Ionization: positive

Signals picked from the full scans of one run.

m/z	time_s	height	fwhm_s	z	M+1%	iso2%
553.123	351	3.9e1	6	-	-	-
182.963	354	2.7e1	57	-	-	-
184.984	355	5.4e1	18	-	-	-
529.139	356	1.1e2	4	-	-	-
369.116	359	3.2e1	6	-	-	-
573.041	360	6.1e1	4	-	-	-
234.097	360	3.9e1	6	-	-	-
380.151	360	3.1e1	5	-	-	-
534.040	361	9.5e2	5	1	21	56
236.111	361	6.9e2	4	1	14	-
398.162	361	4.3e2	4	1	22	-
454.084	361	2.3e2	4	-	-	-
451.073	361	2.0e2	5	-	-	-
218.104	361	1.8e2	4	-	-	-
138.127	361	1.2e2	4	-	-	-
532.041	361	1.1e2	4	-	-	-
202.126	361	6.5e1	5	-	-	-
414.159	361	5.0e1	7	-	-	-
170.100	361	3.3e1	4	-	-	-
145.049	361	2.9e1	5	-	-	-
538.038	362	1.3e2	6	1	26	-
552.027	362	2.8e1	6	-	-	-
127.037	362	2.3e1	6	-	-	-
140.994	364	5.2e1	14	-	-	-
186.963	365	5.6e1	7	-	-	-
178.986	365	2.5e1	10	-	-	-
111.017	366	5.9e1	6	-	-	-
115.964	373	1.9e2	490	-	-	-
140.952	373	4.5e1	45	-	-	-
140.991	376	6.7e1	19	-	-	-
187.923	376	2.5e1	12	-	-	-
543.201	377	5.6e1	5	-	-	-
184.985	380	5.9e1	30	-	-	-
154.967	384	4.0e1	94	-	-	-
130.967	388	2.4e1	48	-	-	-
182.961	391	2.2e1	11	-	-	-
111.017	394	9.3e1	6	-	-	-
112.016	394	2.8e1	6	-	-	-
140.990	395	5.8e1	7	-	-	-
141.958	395	5.7e1	30	-	-	-
